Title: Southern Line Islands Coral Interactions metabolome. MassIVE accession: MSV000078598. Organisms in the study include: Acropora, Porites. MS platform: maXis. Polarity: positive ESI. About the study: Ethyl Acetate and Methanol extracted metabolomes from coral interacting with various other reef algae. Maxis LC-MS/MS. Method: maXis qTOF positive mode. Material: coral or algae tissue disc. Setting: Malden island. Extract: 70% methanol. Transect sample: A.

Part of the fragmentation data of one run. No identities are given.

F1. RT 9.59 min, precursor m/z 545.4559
{"peaks": [[158.9639, 20.5], [195.0589, 21.3], [207.0574, 21.7], [216.9358, 19.4], [217.0795, 20.5], [233.1257, 22.5], [249.1035, 20.2], [359.3485, 20.5], [378.1898, 24.8], [432.3390, 19.8], [457.4318, 23.3], [487.3202, 19.4], [527.4457, 24.4], [543.2818, 19.4], [543.3451, 33.3], [543.4359, 69.0], [543.5869, 19.4], [545.4538, 100.0]]}

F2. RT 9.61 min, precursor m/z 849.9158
{"peaks": [[284.9297, 10.1], [312.1838, 12.8], [320.2141, 10.3], [334.9394, 10.5], [362.9142, 12.0], [366.3347, 10.5], [371.2516, 9.5], [414.1828, 14.9], [466.5330, 47.8], [467.5331, 16.6], [510.1057, 13.0], [510.5565, 100.0], [511.5677, 66.9], [515.5549, 11.2], [537.1799, 10.7], [547.4323, 12.4], [559.3527, 11.2], [779.5414, 9.7]]}

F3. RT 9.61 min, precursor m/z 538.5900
{"peaks": [[135.0108, 10.7], [142.9415, 11.7], [200.9522, 15.8], [254.2848, 23.0], [282.3197, 16.2], [309.1808, 11.3], [360.9831, 10.9], [383.6505, 10.7], [492.5525, 22.4], [493.5465, 11.1], [520.5779, 14.1], [521.5687, 13.2], [521.5908, 10.0], [521.6031, 11.1], [522.5716, 10.7], [536.3314, 10.2], [536.5765, 93.2], [538.5908, 100.0]]}

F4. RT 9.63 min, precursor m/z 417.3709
{"peaks": [[123.0862, 48.4], [123.1149, 45.3], [137.1386, 55.8], [183.0977, 46.3], [209.1187, 52.7], [219.0603, 46.3], [221.1450, 43.2], [245.1891, 41.1], [256.1323, 51.6], [296.3339, 50.6], [305.3438, 74.7], [318.1630, 51.6], [320.1969, 43.2], [347.1500, 51.6], [353.1681, 46.3], [357.2152, 43.2], [415.2938, 47.4], [417.3705, 100.0]]}

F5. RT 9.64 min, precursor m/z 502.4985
{"peaks": [[142.9418, 64.9], [159.9683, 55.0], [165.1653, 95.6], [188.1167, 61.6], [235.1273, 55.0], [270.3232, 59.4], [277.1461, 100.0], [280.3095, 55.0], [324.3288, 68.1], [333.1939, 57.1], [370.3271, 80.2], [383.1953, 59.4], [437.2234, 66.0], [441.3387, 58.3], [457.3088, 62.7], [467.3141, 70.4], [499.4016, 78.1], [500.5167, 73.7]]}

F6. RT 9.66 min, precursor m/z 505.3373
{"peaks": [[123.1193, 19.2], [163.1507, 13.5], [164.9223, 14.0], [194.0897, 13.5], [202.0614, 13.2], [277.1349, 14.0], [333.1647, 13.5], [371.1624, 15.8], [413.3777, 14.2], [443.2715, 13.5], [443.3288, 19.2], [502.3746, 16.8], [502.4179, 18.9], [503.2541, 19.4], [503.3389, 33.9], [503.4074, 44.0], [503.5124, 16.8], [505.3329, 100.0]]}

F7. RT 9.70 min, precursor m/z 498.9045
{"peaks": [[122.0948, 15.3], [137.0550, 24.2], [158.9637, 64.8], [195.0706, 15.3], [215.0903, 15.6], [220.0163, 14.7], [226.9517, 100.0], [249.1089, 14.7], [288.2531, 18.3], [386.1747, 14.7], [457.3354, 16.8], [495.5651, 26.6], [495.9352, 15.6], [496.2983, 20.2], [496.3292, 32.4], [496.8279, 15.3], [497.2757, 18.0], [497.3320, 19.6]]}

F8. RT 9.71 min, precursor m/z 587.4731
{"peaks": [[99.0443, 26.5], [193.0862, 27.6], [195.0925, 42.2], [250.1815, 35.1], [263.1595, 42.7], [299.1370, 28.1], [303.1488, 29.7], [319.1159, 29.2], [375.2083, 27.0], [441.2372, 27.0], [475.4129, 27.6], [477.2156, 27.0], [500.4933, 38.4], [515.4531, 29.2], [585.4589, 100.0], [585.4958, 90.8], [585.5687, 27.6], [587.4800, 83.8]]}

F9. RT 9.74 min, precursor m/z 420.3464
{"peaks": [[75.0680, 15.6], [98.9887, 13.6], [114.0905, 40.6], [122.0575, 100.0], [128.9531, 14.2], [161.1266, 15.9], [173.0853, 13.6], [235.1361, 20.6], [254.1391, 14.2], [261.1353, 14.5], [276.1630, 15.1], [281.2901, 16.8], [304.2993, 14.8], [345.2687, 13.9], [351.1666, 24.9], [351.2491, 13.9], [418.2483, 15.1], [420.3402, 37.1]]}

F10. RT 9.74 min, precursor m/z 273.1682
{"peaks": [[101.0568, 15.6], [111.0816, 100.0], [119.0829, 36.7], [121.1047, 33.3], [133.1039, 53.3], [135.0536, 51.1], [152.8917, 56.7], [153.1157, 48.9], [157.1040, 43.3], [185.1161, 95.6], [234.0979, 43.3], [243.1272, 34.4], [258.1303, 45.6], [273.1695, 28.9]]}

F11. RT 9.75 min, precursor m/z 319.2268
{"peaks": [[109.0998, 36.2], [121.0631, 45.8], [123.1127, 51.1], [150.0917, 36.2], [176.1387, 41.5], [184.9797, 24.5], [187.1407, 41.5], [205.0888, 14.9], [237.1837, 26.6], [260.1328, 36.2], [261.1525, 53.2], [263.1493, 40.4], [265.9755, 13.8], [301.1432, 37.2], [303.2052, 25.5], [317.1955, 100.0]]}

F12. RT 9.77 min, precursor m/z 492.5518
{"peaks": [[123.1138, 9.2], [137.0649, 7.4], [151.0781, 6.7], [185.0957, 7.2], [208.1323, 7.1], [241.1322, 7.4], [242.2859, 26.2], [270.3127, 11.6], [280.7357, 9.3], [291.8824, 6.7], [320.0254, 6.7], [409.2599, 6.7], [423.2238, 12.0], [461.4416, 6.7], [490.3139, 10.1], [490.4237, 9.2], [490.5271, 24.3], [492.5515, 100.0]]}

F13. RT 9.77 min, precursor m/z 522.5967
{"peaks": [[109.1038, 18.4], [124.0883, 11.3], [137.1360, 12.6], [249.0966, 11.1], [249.1909, 11.1], [254.2877, 20.9], [279.1572, 19.0], [282.3152, 16.2], [319.1323, 11.1], [350.2378, 10.9], [451.2629, 13.0], [461.3518, 14.3], [481.2408, 12.6], [487.0202, 11.1], [503.4030, 11.5], [520.3245, 16.5], [520.4263, 11.1], [522.5950, 100.0]]}

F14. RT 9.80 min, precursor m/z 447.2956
{"peaks": [[141.8753, 9.9], [153.0934, 8.8], [165.0922, 9.0], [188.9802, 9.4], [236.8618, 8.6], [247.1188, 9.4], [279.1775, 9.5], [280.8594, 8.6], [303.1530, 8.8], [335.2423, 8.6], [346.1937, 10.3], [384.1776, 8.8], [429.8549, 9.5], [445.2768, 17.3], [445.3244, 28.1], [445.3629, 26.8], [445.4663, 10.1], [447.2920, 100.0]]}

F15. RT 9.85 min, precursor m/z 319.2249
{"peaks": [[123.0399, 41.2], [124.0487, 37.8], [163.1280, 28.6], [181.0889, 34.4], [184.9020, 29.4], [191.0738, 27.7], [203.8253, 14.3], [205.1145, 28.6], [206.0905, 40.3], [233.1124, 31.1], [257.2198, 28.6], [261.1418, 21.9], [273.1515, 37.8], [275.1453, 23.5], [303.1415, 22.7], [304.1591, 21.0], [317.1947, 37.8], [319.2226, 100.0]]}

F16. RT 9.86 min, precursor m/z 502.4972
{"peaks": [[123.0399, 18.5], [158.9638, 25.1], [201.1347, 19.3], [211.0893, 18.9], [226.9514, 18.5], [252.8779, 30.2], [291.2227, 18.2], [298.9196, 27.6], [347.1817, 18.5], [403.3196, 18.9], [437.2653, 23.6], [445.1163, 20.4], [465.6851, 18.2], [483.2382, 32.0], [499.3453, 18.5], [500.2799, 21.8], [500.5171, 100.0], [502.4998, 77.4]]}

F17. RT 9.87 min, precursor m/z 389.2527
{"peaks": [[123.0377, 5.4], [125.0994, 7.2], [139.1129, 6.8], [149.0214, 5.4], [154.8495, 5.2], [163.1204, 5.4], [178.9845, 5.2], [199.0008, 5.6], [215.0900, 5.9], [261.1482, 5.3], [277.1481, 5.9], [293.2687, 7.4], [296.3135, 5.7], [318.3087, 6.7], [330.2036, 5.4], [334.1648, 5.3], [373.2209, 7.2], [389.2530, 100.0]]}

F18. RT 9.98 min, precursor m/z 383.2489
{"peaks": [[121.0952, 18.3], [130.9650, 21.5], [131.9610, 17.7], [189.0692, 21.7], [215.0827, 21.0], [230.0993, 18.6], [231.1157, 22.6], [245.1338, 35.3], [259.1463, 64.9], [260.1465, 16.5], [273.1643, 23.8], [315.2125, 100.0], [316.2113, 26.2], [317.2092, 58.8], [318.2104, 17.9], [342.2233, 69.9], [343.2290, 20.1], [344.2216, 30.8]]}

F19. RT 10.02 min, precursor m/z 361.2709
{"peaks": [[90.9804, 41.3], [123.0443, 41.3], [158.9618, 37.2], [159.9659, 33.9], [164.9200, 36.4], [178.1308, 39.7], [184.9717, 38.0], [185.1125, 33.9], [191.1949, 38.0], [201.1687, 37.2], [227.0275, 45.5], [264.1493, 33.9], [279.1180, 33.9], [305.2133, 34.7], [343.1973, 37.2], [345.1987, 34.7], [359.2135, 100.0], [361.2712, 51.2]]}

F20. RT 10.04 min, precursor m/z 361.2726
{"peaks": [[123.0376, 50.7], [158.9640, 76.0], [172.0132, 55.7], [226.9438, 100.0], [228.0259, 50.7], [231.1018, 63.3], [243.1302, 62.1], [251.1210, 51.9], [261.1320, 53.2], [269.3064, 49.4], [301.1395, 81.0], [303.1890, 62.1], [306.2138, 48.1], [313.1939, 54.4], [314.2098, 91.1], [317.2051, 54.4], [359.2074, 73.4], [359.2463, 86.1]]}

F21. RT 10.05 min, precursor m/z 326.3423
{"peaks": [[93.0066, 48.6], [96.0797, 27.1], [109.1039, 30.6], [139.0707, 26.4], [141.0564, 39.6], [144.1461, 25.7], [163.1077, 25.0], [186.2204, 33.3], [191.0600, 25.7], [213.1270, 25.7], [240.2620, 28.5], [245.1144, 27.8], [252.2516, 25.7], [270.2729, 45.8], [280.0731, 30.6], [286.1344, 25.7], [324.2593, 27.8], [326.3422, 100.0]]}

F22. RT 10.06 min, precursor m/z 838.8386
{"peaks": [[150.9684, 11.9], [162.1710, 11.0], [186.1238, 11.9], [226.9494, 17.2], [251.1243, 12.2], [291.1491, 14.7], [294.9375, 14.0], [362.9254, 50.4], [369.2251, 14.0], [381.0051, 11.5], [423.1759, 11.7], [430.9150, 36.5], [437.2236, 11.0], [466.5297, 11.0], [494.5653, 100.0], [495.5659, 67.4], [496.5672, 22.3], [498.9134, 24.1]]}

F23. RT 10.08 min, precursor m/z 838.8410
{"peaks": [[158.9614, 19.5], [186.1189, 12.4], [197.1526, 11.5], [221.1190, 13.1], [226.9528, 16.6], [249.2613, 10.9], [280.1371, 12.6], [295.9409, 12.9], [362.9273, 18.0], [392.2337, 11.1], [430.9148, 47.9], [431.0003, 12.2], [494.5666, 100.0], [495.5746, 66.1], [496.5718, 12.6], [566.8912, 14.4], [568.9237, 12.4], [681.8020, 12.6]]}

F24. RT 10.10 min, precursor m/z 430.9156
{"peaks": [[54.9423, 24.7], [119.0828, 26.8], [121.0675, 24.7], [151.0441, 27.8], [158.9655, 100.0], [167.0224, 25.2], [226.9524, 35.9], [251.1274, 37.4], [255.1077, 24.7], [291.1591, 23.2], [294.1486, 24.7], [297.1430, 24.7], [313.1945, 32.3], [320.2005, 27.3], [343.2560, 23.7], [361.1635, 26.8], [363.2184, 23.7], [429.2889, 27.3]]}

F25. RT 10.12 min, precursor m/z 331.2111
{"peaks": [[119.0957, 19.1], [122.0943, 14.2], [136.0707, 12.8], [157.1336, 11.8], [216.9353, 11.1], [229.0516, 16.0], [231.1166, 21.5], [240.2553, 11.1], [255.1517, 12.5], [259.1317, 13.5], [261.0801, 16.3], [265.1058, 12.5], [271.1480, 8.7], [285.1717, 10.1], [315.1661, 10.4], [329.1512, 11.1], [329.1897, 12.5], [331.2095, 100.0]]}

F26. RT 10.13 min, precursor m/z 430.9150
{"peaks": [[132.9845, 25.6], [158.9619, 100.0], [177.0905, 27.3], [187.1431, 25.0], [193.0855, 31.2], [205.0855, 28.4], [221.1150, 26.1], [230.0497, 30.1], [269.0349, 26.1], [269.1525, 25.0], [293.1317, 26.1], [293.1658, 28.4], [319.1644, 25.0], [357.2078, 27.8], [393.2178, 36.9], [429.1676, 36.9], [429.2936, 33.5], [429.3346, 33.0]]}

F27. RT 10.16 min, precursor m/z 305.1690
{"peaks": [[119.0850, 42.1], [123.0796, 36.8], [161.0804, 49.5], [161.1385, 15.8], [180.9817, 37.9], [210.1274, 38.9], [231.0959, 45.3], [239.1249, 35.8], [249.1098, 51.6], [264.2547, 9.5], [303.1844, 27.4], [305.1720, 100.0]]}

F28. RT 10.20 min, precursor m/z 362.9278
{"peaks": [[108.0655, 12.8], [135.0959, 11.8], [153.0574, 12.6], [158.9658, 45.1], [160.9726, 12.8], [161.0964, 12.3], [172.1160, 12.3], [225.1181, 12.6], [249.1078, 12.1], [251.1318, 11.6], [277.1542, 12.3], [281.8827, 16.3], [301.1516, 13.5], [303.2055, 18.5], [360.1467, 17.2], [361.1620, 34.2], [361.2238, 61.3], [361.2719, 100.0]]}

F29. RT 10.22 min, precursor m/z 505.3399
{"peaks": [[121.0659, 7.7], [142.9393, 23.2], [256.2677, 10.6], [270.3278, 7.8], [282.3138, 8.9], [285.2980, 8.3], [301.1929, 8.0], [403.3197, 9.9], [415.3786, 9.6], [480.6580, 7.8], [485.3973, 13.5], [489.4600, 10.6], [503.3050, 18.7], [503.3333, 26.1], [503.4091, 16.6], [503.5265, 10.7], [503.6610, 8.1], [505.3367, 100.0]]}

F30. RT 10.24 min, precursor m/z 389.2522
{"peaks": [[121.0872, 6.4], [123.0377, 6.9], [151.1053, 6.7], [163.1102, 7.5], [189.0214, 6.1], [215.1292, 7.0], [236.1427, 6.0], [254.1232, 7.3], [263.1267, 6.9], [287.1487, 6.1], [297.1294, 7.1], [301.1624, 6.1], [305.7961, 7.7], [318.2199, 6.9], [333.1722, 6.9], [387.2032, 8.0], [387.2305, 11.0], [389.2501, 100.0]]}

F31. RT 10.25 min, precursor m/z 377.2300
{"peaks": [[112.0866, 23.6], [171.0124, 25.5], [193.0858, 22.3], [231.1443, 20.9], [247.9958, 28.2], [249.1085, 20.5], [252.8715, 20.9], [273.1514, 31.4], [305.2082, 21.8], [309.1430, 29.1], [311.1936, 20.9], [315.2751, 24.1], [320.2220, 19.5], [321.2556, 25.9], [361.2070, 23.2], [362.9985, 20.9], [374.3637, 23.6], [375.2325, 100.0]]}

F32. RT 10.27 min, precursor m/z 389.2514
{"peaks": [[78.1001, 6.2], [121.0674, 5.8], [165.0501, 5.7], [191.0571, 6.5], [193.0845, 5.8], [207.1332, 6.2], [208.1096, 6.0], [251.0862, 6.0], [263.1685, 5.8], [264.2156, 5.7], [287.1686, 5.7], [294.1075, 7.5], [318.7950, 6.7], [331.2107, 7.1], [354.1527, 6.5], [387.1875, 6.9], [387.2403, 13.7], [389.2512, 100.0]]}

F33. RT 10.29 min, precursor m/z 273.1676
{"peaks": [[107.0824, 37.9], [113.0982, 36.9], [123.1128, 42.7], [135.0005, 21.4], [158.1035, 35.9], [176.1388, 34.0], [201.1545, 23.3], [209.1851, 34.0], [210.7656, 42.7], [271.2274, 35.9], [273.1712, 100.0]]}

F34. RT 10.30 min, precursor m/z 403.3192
{"peaks": [[101.9552, 62.2], [117.0931, 76.9], [123.0421, 87.8], [167.0383, 58.6], [171.0984, 57.3], [238.1596, 56.1], [253.1629, 57.3], [265.1162, 61.0], [267.0154, 58.6], [270.1500, 59.8], [279.1313, 68.3], [290.1821, 59.8], [317.2047, 96.4], [331.2019, 100.0], [345.1321, 61.0], [347.2509, 69.5], [387.2387, 62.2], [403.3160, 76.9]]}

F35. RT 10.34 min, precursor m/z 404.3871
{"peaks": [[124.0976, 23.5], [151.1593, 23.5], [171.1246, 32.1], [191.1098, 24.6], [221.0862, 23.5], [257.1180, 24.6], [258.1531, 26.2], [291.0883, 24.6], [291.2343, 24.1], [321.2490, 23.5], [332.1707, 25.7], [332.2143, 61.0], [345.1578, 26.2], [345.1802, 25.1], [387.3135, 25.1], [389.2313, 26.2], [402.4140, 100.0], [404.3817, 28.9]]}

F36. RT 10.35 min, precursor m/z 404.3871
{"peaks": [[123.0457, 55.8], [135.0052, 35.5], [151.1152, 39.1], [208.0669, 37.0], [216.0339, 39.1], [223.0991, 34.8], [235.1194, 35.5], [262.1818, 41.3], [299.1297, 34.8], [319.2222, 50.0], [321.8519, 34.8], [329.2062, 35.5], [331.2174, 100.0], [345.2009, 37.7], [345.2480, 48.6], [359.2146, 57.3], [402.2187, 42.8], [402.4131, 92.8]]}

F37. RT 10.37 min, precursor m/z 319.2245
{"peaks": [[123.0797, 66.7], [147.1196, 77.8], [149.1010, 77.8], [165.0888, 73.0], [184.8905, 50.8], [184.9744, 47.6], [188.1223, 69.8], [201.0869, 85.7], [207.0604, 79.3], [222.1616, 44.4], [233.1125, 60.3], [255.1366, 50.8], [261.1546, 61.9], [275.1619, 69.8], [291.1221, 52.4], [302.1701, 61.9], [304.1385, 36.5], [317.1856, 100.0]]}

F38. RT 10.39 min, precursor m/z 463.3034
{"peaks": [[156.0730, 14.4], [169.1230, 13.4], [191.1207, 13.4], [206.0935, 13.4], [259.1324, 20.4], [284.2993, 12.8], [287.1388, 19.9], [309.1633, 13.9], [322.1877, 13.4], [395.2384, 13.1], [403.2565, 12.6], [405.2526, 16.4], [443.3525, 12.6], [460.3484, 23.2], [461.2500, 21.7], [461.2780, 29.7], [461.3572, 49.9], [463.2994, 100.0]]}

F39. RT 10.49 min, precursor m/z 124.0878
{"peaks": [[65.9885, 23.6], [94.0636, 34.5], [106.0651, 51.8], [107.0725, 100.0], [108.0197, 15.5], [108.0796, 44.6], [120.0843, 51.8], [121.0897, 33.6], [122.0970, 63.6]]}

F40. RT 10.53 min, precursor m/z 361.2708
{"peaks": [[126.1318, 22.2], [135.1133, 23.8], [143.8136, 24.3], [155.0695, 28.1], [158.9639, 100.0], [164.0744, 22.7], [178.0903, 30.3], [193.0813, 22.7], [204.0377, 22.2], [252.8580, 23.2], [261.1441, 22.7], [261.1891, 24.9], [303.1602, 28.6], [305.2316, 28.1], [313.1858, 22.7], [359.1899, 32.4], [359.2511, 23.8], [361.2733, 29.7]]}

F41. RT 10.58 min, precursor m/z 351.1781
{"peaks": [[93.0720, 37.0], [107.0856, 31.8], [109.0667, 26.6], [135.1162, 29.2], [139.0379, 27.3], [144.1366, 27.3], [148.1208, 32.5], [165.0863, 28.6], [165.9364, 29.2], [179.0964, 29.9], [180.1474, 29.9], [181.0844, 44.2], [185.1160, 26.6], [226.1158, 29.2], [248.1371, 27.3], [293.1428, 32.5], [349.1872, 100.0], [349.2278, 27.3]]}

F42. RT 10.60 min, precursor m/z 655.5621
{"peaks": [[115.0836, 37.7], [122.0933, 53.0], [181.1207, 33.8], [216.9180, 45.7], [226.9498, 39.1], [245.0829, 33.1], [247.1280, 35.8], [270.9778, 34.4], [301.2119, 34.4], [329.1839, 49.7], [429.2771, 35.1], [432.3921, 35.8], [480.3235, 34.4], [525.8057, 48.3], [653.4077, 66.9], [653.4539, 50.3], [653.5590, 63.6], [655.5603, 100.0]]}

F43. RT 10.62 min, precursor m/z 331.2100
{"peaks": [[91.0534, 8.5], [128.9507, 9.5], [145.0219, 7.8], [182.1025, 8.7], [205.0830, 9.1], [213.0426, 6.6], [217.1233, 6.0], [240.2711, 10.5], [254.0628, 9.3], [259.2281, 6.0], [260.2450, 6.4], [271.0468, 9.3], [275.1682, 9.5], [276.1198, 8.3], [317.8896, 6.2], [329.1671, 6.4], [329.2022, 7.2], [331.2082, 100.0]]}

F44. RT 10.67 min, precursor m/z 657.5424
{"peaks": [[155.1069, 19.9], [157.1212, 18.4], [185.1202, 18.4], [215.1654, 20.3], [303.1389, 22.1], [318.2087, 18.4], [347.2162, 19.6], [388.2412, 19.9], [489.4173, 18.8], [494.5673, 21.4], [495.5643, 28.8], [654.4517, 23.2], [654.5178, 25.5], [654.5523, 24.4], [655.3928, 26.2], [655.4836, 26.6], [655.5510, 40.2], [657.5513, 100.0]]}

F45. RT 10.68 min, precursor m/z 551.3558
{"peaks": [[71.0165, 16.4], [226.9475, 16.4], [253.1718, 15.7], [256.2583, 43.4], [279.1188, 23.6], [282.3079, 21.1], [284.2965, 16.4], [307.1571, 19.5], [346.9678, 17.3], [491.3168, 16.0], [491.3507, 16.0], [548.3559, 22.6], [548.4536, 19.8], [549.2571, 28.0], [549.3574, 52.2], [549.4396, 36.2], [549.5646, 39.3], [551.3553, 100.0]]}

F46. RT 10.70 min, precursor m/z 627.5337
{"peaks": [[158.9668, 20.7], [181.0859, 14.3], [226.9490, 44.6], [236.1393, 14.0], [276.2884, 14.0], [354.3811, 15.3], [417.3747, 14.5], [499.4370, 15.5], [521.5734, 19.7], [529.3808, 20.4], [541.5235, 18.0], [551.3288, 21.2], [625.3275, 19.5], [625.3669, 18.7], [625.4771, 24.9], [625.5117, 29.8], [627.5292, 100.0], [627.5353, 62.1]]}

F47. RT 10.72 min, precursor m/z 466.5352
{"peaks": [[48.0024, 4.8], [149.1323, 7.8], [181.0430, 5.0], [195.1113, 5.4], [207.0714, 5.0], [243.2852, 6.1], [270.3261, 6.7], [292.2125, 5.8], [309.1601, 5.3], [329.0936, 5.8], [337.1544, 6.8], [357.1403, 5.6], [422.1890, 5.4], [431.0852, 5.0], [433.2740, 5.4], [463.3008, 20.8], [464.3017, 12.3], [466.5334, 100.0]]}

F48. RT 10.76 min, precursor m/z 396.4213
{"peaks": [[99.1153, 8.5], [114.0908, 9.2], [123.0441, 8.2], [123.0800, 8.0], [133.1084, 8.5], [140.1428, 9.9], [158.1530, 10.9], [161.0146, 8.2], [172.1700, 67.8], [173.1725, 14.4], [178.9904, 10.2], [185.2151, 8.9], [194.0869, 10.4], [200.2048, 18.6], [223.0966, 8.2], [279.1940, 8.0], [281.0962, 8.0], [396.4203, 100.0]]}

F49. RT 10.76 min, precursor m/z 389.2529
{"peaks": [[125.0146, 3.6], [137.1315, 3.9], [205.0800, 4.6], [223.7511, 4.2], [261.1060, 3.7], [261.1510, 4.4], [266.2187, 4.1], [277.1443, 4.1], [295.1972, 3.7], [331.2563, 10.4], [332.2097, 4.0], [352.7494, 3.8], [372.2098, 3.7], [386.9209, 4.0], [387.1440, 6.0], [387.1986, 4.3], [387.2371, 13.1], [389.2507, 100.0]]}

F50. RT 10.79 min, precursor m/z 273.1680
{"peaks": [[134.1004, 97.9], [135.0031, 100.0], [141.0874, 87.2], [173.1171, 89.4], [174.1373, 38.3], [184.1176, 19.2], [198.1234, 53.2], [215.1050, 46.8], [215.8354, 57.5], [271.1787, 61.7]]}

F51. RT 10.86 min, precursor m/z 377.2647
{"peaks": [[112.1200, 21.3], [137.0568, 22.2], [163.0793, 22.2], [164.0797, 19.9], [179.0725, 21.7], [195.1029, 26.7], [213.0481, 25.3], [237.1111, 34.8], [237.1464, 19.5], [240.0979, 23.5], [248.0956, 20.4], [265.1252, 21.7], [290.1847, 20.8], [319.1750, 22.2], [359.2834, 26.2], [375.1684, 31.7], [375.2344, 100.0], [375.3276, 29.9]]}

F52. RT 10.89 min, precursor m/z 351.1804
{"peaks": [[109.0684, 45.7], [110.0580, 49.5], [121.0650, 41.0], [121.0891, 54.3], [123.0462, 45.7], [125.0546, 41.0], [165.0908, 50.5], [179.1417, 74.3], [200.8577, 43.8], [237.1494, 46.7], [248.1802, 50.5], [267.1512, 42.8], [269.1981, 45.7], [285.0775, 43.8], [289.1447, 42.8], [349.1864, 100.0], [349.2374, 68.5], [351.1841, 98.1]]}

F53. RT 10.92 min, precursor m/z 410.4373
{"peaks": [[85.0148, 30.2], [98.9785, 28.9], [136.0079, 39.0], [154.1637, 28.3], [158.1532, 100.0], [158.1756, 30.2], [167.0683, 28.3], [182.1854, 30.8], [187.9279, 35.2], [205.1110, 28.9], [249.1750, 30.2], [295.1576, 29.6], [299.3180, 30.2], [312.3454, 34.0], [349.1507, 32.1], [351.2066, 42.2], [371.1616, 28.9], [408.3501, 29.6]]}

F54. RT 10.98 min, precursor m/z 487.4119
{"peaks": [[179.0997, 13.5], [195.0556, 21.8], [200.9028, 16.2], [215.1215, 14.3], [226.9508, 21.8], [246.0838, 13.2], [246.1244, 13.2], [301.1632, 12.9], [353.1902, 21.0], [373.3161, 13.2], [399.2874, 13.5], [401.3370, 15.6], [431.3552, 23.2], [469.2642, 14.0], [485.2786, 18.6], [485.3508, 30.5], [485.3956, 27.8], [487.4055, 100.0]]}

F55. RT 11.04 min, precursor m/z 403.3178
{"peaks": [[104.9966, 38.1], [118.1190, 38.1], [129.9910, 37.4], [134.9942, 33.3], [139.1090, 34.0], [173.0208, 34.0], [209.0825, 32.6], [237.0716, 33.3], [243.1782, 38.1], [249.1488, 34.0], [273.1691, 58.5], [289.1030, 33.3], [315.2073, 42.8], [332.2193, 36.1], [345.2411, 55.1], [347.2373, 33.3], [401.2884, 42.2], [403.3149, 100.0]]}

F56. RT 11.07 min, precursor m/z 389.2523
{"peaks": [[121.1031, 5.8], [122.9742, 6.6], [123.0507, 6.5], [179.1396, 7.4], [243.0228, 5.8], [259.1269, 5.8], [261.1510, 6.0], [321.1714, 6.1], [327.1234, 6.5], [331.1855, 5.8], [331.2292, 7.7], [333.1700, 7.0], [333.2826, 7.0], [387.2251, 12.5], [387.2462, 6.4], [387.2950, 5.8], [387.3224, 6.2], [389.2523, 100.0]]}

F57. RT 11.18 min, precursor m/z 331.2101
{"peaks": [[109.1020, 8.0], [119.0894, 8.4], [120.0928, 6.2], [150.1259, 7.0], [157.0841, 8.4], [162.0190, 4.4], [184.1145, 8.2], [186.7952, 7.4], [193.0820, 5.6], [198.9868, 3.8], [212.0997, 5.4], [267.1519, 10.4], [273.1538, 12.0], [284.3092, 8.0], [326.7047, 8.6], [329.1483, 9.6], [329.1999, 23.5], [331.2091, 100.0]]}

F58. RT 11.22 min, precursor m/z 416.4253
{"peaks": [[133.1066, 7.1], [145.1134, 7.4], [149.0940, 6.8], [179.1100, 7.9], [209.8452, 7.4], [233.1068, 7.2], [263.1726, 7.9], [301.1059, 8.7], [303.1182, 7.7], [325.3720, 6.9], [331.2721, 7.4], [347.1768, 12.3], [357.2056, 7.7], [359.2512, 10.5], [387.0946, 6.6], [401.1886, 7.4], [412.3276, 9.0], [416.4266, 100.0]]}

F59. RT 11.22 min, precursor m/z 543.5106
{"peaks": [[151.1057, 14.4], [165.0951, 15.8], [195.1000, 15.6], [269.1374, 17.9], [279.1984, 15.6], [349.1758, 15.6], [368.8282, 15.0], [399.3060, 16.7], [442.2539, 14.7], [486.4034, 15.0], [501.3042, 23.6], [508.2757, 15.8], [540.4025, 16.7], [541.3233, 17.0], [541.3454, 33.7], [541.4285, 26.2], [541.4935, 58.8], [543.5090, 100.0]]}

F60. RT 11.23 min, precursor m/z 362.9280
{"peaks": [[158.9642, 66.6], [161.0501, 12.5], [162.0088, 11.3], [162.0696, 11.1], [207.0946, 13.9], [209.0797, 15.8], [226.9532, 28.7], [235.1305, 16.5], [255.1459, 13.4], [256.2885, 14.4], [275.1518, 15.8], [291.1591, 12.2], [297.0710, 12.2], [302.1422, 11.5], [344.9988, 12.0], [360.2627, 19.3], [361.2287, 100.0], [361.2699, 93.4]]}

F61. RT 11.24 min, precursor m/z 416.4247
{"peaks": [[109.1061, 5.6], [116.0540, 7.6], [187.0345, 4.5], [193.0846, 4.9], [231.0535, 4.8], [255.1611, 5.0], [287.1351, 5.0], [291.1591, 4.9], [305.1248, 5.4], [305.1769, 4.6], [315.1782, 5.8], [331.1865, 4.8], [347.1500, 5.8], [359.2206, 5.7], [361.2637, 4.5], [400.8926, 4.5], [401.3066, 4.7], [416.4252, 100.0]]}

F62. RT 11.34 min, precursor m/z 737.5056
{"peaks": [[123.0377, 31.8], [165.0861, 18.6], [211.2165, 19.8], [226.9094, 19.0], [226.9512, 100.0], [287.3174, 19.4], [365.0187, 19.4], [373.3862, 19.0], [422.9793, 19.8], [522.5991, 48.8], [523.6048, 92.6], [553.8555, 20.2], [607.3705, 19.0], [700.7272, 19.0], [733.6035, 22.5], [735.4357, 24.0], [735.6165, 25.6], [737.4990, 74.8]]}

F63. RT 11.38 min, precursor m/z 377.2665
{"peaks": [[121.1002, 35.3], [122.0922, 39.1], [123.0419, 100.0], [123.0904, 33.8], [137.0568, 33.8], [150.0890, 40.6], [157.0838, 37.6], [191.0404, 35.3], [247.1662, 36.8], [261.1474, 35.3], [278.8548, 34.6], [289.1652, 39.1], [289.2194, 36.1], [319.2321, 41.4], [331.1838, 34.6], [359.2120, 65.4], [374.3708, 39.8], [375.2285, 81.2]]}

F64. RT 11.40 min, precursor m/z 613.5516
{"peaks": [[122.0945, 10.7], [135.0004, 11.8], [147.0767, 8.2], [149.0435, 13.2], [221.0828, 11.0], [225.1408, 10.9], [276.1695, 9.9], [281.0511, 20.1], [285.0189, 8.5], [301.0671, 8.7], [355.0711, 15.1], [402.9853, 8.4], [474.4316, 8.7], [503.4039, 11.5], [610.5220, 9.7], [611.3037, 9.6], [611.5367, 72.4], [613.5469, 100.0]]}

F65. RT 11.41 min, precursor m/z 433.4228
{"peaks": [[108.0815, 24.9], [109.1019, 22.6], [111.0103, 25.3], [158.9654, 70.5], [159.9708, 22.6], [167.0327, 24.0], [219.0603, 23.5], [226.9477, 24.0], [265.1127, 24.0], [273.1612, 27.2], [307.1584, 32.3], [345.2704, 29.0], [366.1678, 30.0], [372.2946, 24.4], [373.2214, 32.7], [397.1474, 24.9], [431.2685, 100.0], [431.3516, 98.6]]}

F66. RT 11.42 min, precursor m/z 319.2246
{"peaks": [[123.0442, 77.2], [135.1229, 100.0], [147.0446, 84.2], [155.0773, 89.5], [184.9768, 64.9], [185.1203, 64.9], [225.0869, 56.1], [233.0422, 77.2], [249.1943, 72.0], [259.0935, 54.4], [261.1571, 87.7], [275.1284, 57.9], [275.1581, 63.2], [275.1978, 73.7], [283.1958, 57.9], [303.1634, 72.0], [317.2014, 77.2], [319.2287, 72.0]]}

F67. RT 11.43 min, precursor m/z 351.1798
{"peaks": [[108.0380, 100.0], [109.1039, 65.6], [111.0773, 75.0], [158.9704, 64.1], [163.0820, 81.2], [165.0885, 65.6], [195.0558, 67.2], [202.8118, 96.9], [229.1181, 76.6], [249.1441, 86.0], [279.1575, 70.3], [292.1582, 76.6], [293.1237, 84.4], [294.1347, 71.9], [313.1415, 73.5], [331.1731, 78.2], [349.1892, 76.6], [349.2320, 70.3]]}

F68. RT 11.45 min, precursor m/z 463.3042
{"peaks": [[125.0856, 12.6], [158.9640, 11.5], [177.1221, 10.6], [191.0676, 18.9], [209.1152, 21.8], [235.0940, 13.0], [250.0774, 13.2], [261.1393, 15.6], [263.1905, 11.5], [277.1387, 10.8], [278.1967, 11.0], [325.1656, 12.3], [399.3626, 15.4], [405.3311, 12.6], [443.3504, 14.3], [461.2667, 50.4], [461.3369, 38.3], [463.2976, 100.0]]}

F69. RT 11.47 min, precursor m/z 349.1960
{"peaks": [[114.0924, 62.1], [123.0392, 65.2], [123.1165, 72.7], [127.1057, 60.6], [148.0835, 66.7], [152.1534, 66.7], [172.9796, 66.7], [177.0793, 80.3], [192.0727, 62.1], [211.0909, 68.2], [250.1272, 62.1], [261.1563, 74.2], [281.1150, 62.1], [289.1336, 97.0], [289.1877, 77.3], [293.1750, 62.1], [304.1261, 60.6], [347.1976, 100.0]]}

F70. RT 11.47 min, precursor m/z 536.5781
{"peaks": [[109.1017, 23.4], [122.0587, 23.0], [215.1208, 29.4], [223.0956, 20.6], [256.2642, 60.7], [282.3141, 52.8], [284.2917, 25.8], [285.1337, 21.8], [285.2917, 26.2], [335.1350, 21.0], [456.2854, 21.4], [495.5178, 28.6], [496.2595, 33.7], [496.5300, 21.8], [534.3615, 26.6], [534.5458, 21.8], [534.6031, 28.2], [536.5716, 100.0]]}

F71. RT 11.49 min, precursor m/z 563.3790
{"peaks": [[158.9643, 21.9], [207.1345, 9.2], [215.1393, 9.2], [224.1413, 9.4], [226.9518, 97.5], [227.9537, 10.4], [284.2969, 21.8], [295.1562, 10.1], [303.1460, 10.9], [307.1564, 10.7], [311.1407, 10.2], [375.3190, 11.2], [393.2577, 13.9], [522.5565, 10.4], [560.4993, 10.6], [561.3576, 26.6], [561.4958, 18.9], [563.3762, 100.0]]}

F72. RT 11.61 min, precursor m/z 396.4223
{"peaks": [[96.0811, 12.6], [107.0900, 12.4], [111.1122, 11.9], [115.0767, 16.1], [122.1023, 13.5], [123.0723, 13.3], [130.1167, 10.9], [135.0806, 10.9], [189.9903, 11.2], [256.2839, 13.8], [259.0507, 16.6], [266.2825, 17.1], [283.0907, 13.8], [284.2967, 24.2], [285.2915, 16.6], [306.1809, 11.2], [378.4161, 15.0], [396.4189, 100.0]]}

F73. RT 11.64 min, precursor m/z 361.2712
{"peaks": [[90.9753, 28.1], [103.0126, 37.3], [108.0522, 35.3], [123.0837, 27.4], [131.0723, 32.7], [152.0409, 35.3], [158.9635, 100.0], [177.0480, 33.3], [188.9060, 33.3], [227.0287, 31.4], [249.1059, 28.1], [251.0826, 29.4], [287.1175, 31.4], [288.2011, 32.0], [291.2281, 28.1], [305.2074, 51.6], [317.1512, 28.8], [324.3587, 35.9]]}

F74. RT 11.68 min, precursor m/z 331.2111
{"peaks": [[90.9774, 6.4], [107.0906, 7.1], [119.0807, 7.3], [123.0818, 8.2], [142.9918, 7.7], [145.0867, 9.3], [149.0620, 9.6], [198.1285, 10.5], [199.1102, 7.0], [204.8152, 7.5], [230.1045, 7.0], [243.0558, 7.0], [254.1549, 6.8], [268.2656, 6.6], [329.1121, 7.9], [329.1554, 7.3], [329.1989, 7.3], [331.2098, 100.0]]}
